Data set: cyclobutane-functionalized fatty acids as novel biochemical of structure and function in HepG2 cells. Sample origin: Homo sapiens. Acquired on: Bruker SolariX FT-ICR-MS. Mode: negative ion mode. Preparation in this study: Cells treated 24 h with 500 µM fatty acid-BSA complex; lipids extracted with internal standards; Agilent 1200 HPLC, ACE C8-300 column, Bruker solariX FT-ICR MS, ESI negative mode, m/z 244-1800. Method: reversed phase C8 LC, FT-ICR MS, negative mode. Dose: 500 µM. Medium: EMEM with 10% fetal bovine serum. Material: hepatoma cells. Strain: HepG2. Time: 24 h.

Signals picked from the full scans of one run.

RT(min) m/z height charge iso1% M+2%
33.75 766.522 1.1e5 - - -
33.76 855.570 1.0e5 - - -
33.79 814.540 1.2e5 - - -
33.79 742.523 1.1e5 - - -
33.81 794.552 1.2e5 - - -
33.87 751.515 1.3e5 - - -
33.87 776.546 7.8e4 - - -
33.88 981.099 1.1e5 - - -
33.93 827.083 1.2e5 - - -
33.97 858.589 1.1e5 - - -
33.99 857.653 1.2e5 - - -
34.18 748.552 8.9e4 - - -
34.21 751.515 1.1e5 - - -
34.21 814.540 8.4e4 - - -
34.25 806.572 1.1e5 - - -
34.25 830.550 1.0e5 - - -
34.28 794.551 1.2e5 - - -
34.28 276.875 7.3e4 - - -
34.31 804.544 1.2e5 - - -
34.34 742.522 1.2e5 - - -
34.36 774.510 1.1e5 - - -
34.48 830.549 1.0e5 - - -
34.48 806.571 7.8e4 - - -
34.54 751.515 1.1e5 - - -
34.60 748.551 1.3e5 - - -
34.63 857.652 9.8e4 - - -
34.64 804.547 9.5e4 - - -
34.69 833.578 7.9e4 - - -
34.70 768.537 1.1e5 - - -
34.70 766.520 8.4e4 - - -
34.78 671.068 1.2e5 - - -
34.81 883.602 9.6e4 - - -
34.94 814.540 9.9e4 - - -
34.97 459.197 9.9e4 - - -
35.03 858.603 1.2e5 - - -
35.03 258.858 7.7e4 - - -
35.08 776.506 1.1e5 - - -
35.08 804.545 8.8e4 - - -
35.08 740.508 8.0e4 - - -
35.11 766.521 8.3e4 - - -
35.14 981.101 9.2e4 - - -
35.15 806.572 1.2e5 - - -
35.15 873.573 8.4e4 - - -
35.21 794.551 8.4e4 - - -
35.23 742.523 9.5e4 - - -
35.30 857.652 1.1e5 - - -
35.30 774.510 9.7e4 - - -
35.35 827.083 1.2e5 - - -
35.38 794.551 1.2e5 - - -
35.38 883.602 1.0e5 - - -
35.38 459.196 6.2e4 - - -
35.42 830.591 9.7e4 - - -
35.43 258.858 5.5e4 - - -
35.45 776.545 9.3e4 - - -
35.46 804.547 9.8e4 - - -
35.52 748.552 1.1e5 - - -
35.55 857.652 1.3e5 - - -
35.55 848.563 1.2e5 - - -
35.57 774.510 1.2e5 - - -
35.60 858.587 1.2e5 - - -
35.64 830.549 1.3e5 - - -
35.67 806.571 1.1e5 - - -
35.73 830.591 1.3e5 - - -
35.73 814.539 8.5e4 - - -
35.73 768.537 8.5e4 - - -
35.75 794.552 8.4e4 - - -
35.76 766.522 1.1e5 - - -
35.79 848.563 9.0e4 - - -
35.87 858.587 1.2e5 - - -
35.90 258.858 6.3e4 - - -
35.91 830.550 1.1e5 - - -
35.91 804.546 1.0e5 - - -
35.91 898.553 9.8e4 - - -
36.02 751.515 1.3e5 - - -
36.06 830.591 1.0e5 - - -
36.06 742.522 9.0e4 - - -
36.09 873.574 8.2e4 - - -
36.11 768.536 1.3e5 - - -
36.12 748.552 7.8e4 - - -
36.17 459.196 7.4e4 - - -
36.21 858.588 1.3e5 - - -
36.27 742.523 8.7e4 - - -
36.30 898.554 9.9e4 - - -
36.33 766.523 9.0e4 - - -
36.35 776.545 9.7e4 - - -
36.38 748.552 1.0e5 - - -
36.42 883.603 1.3e5 - - -
36.42 793.516 1.2e5 - - -
36.42 258.858 6.2e4 - - -
36.46 830.591 1.0e5 - - -
36.46 774.510 8.3e4 - - -
36.49 776.508 1.2e5 - - -
36.49 748.552 9.5e4 - - -
36.49 459.197 5.8e4 - - -
36.60 827.083 1.4e5 - - -
36.61 751.514 1.1e5 - - -
36.61 981.100 1.0e5 - - -
36.63 671.068 1.3e5 - - -
36.63 858.588 1.2e5 - - -
36.63 459.197 9.2e4 - - -
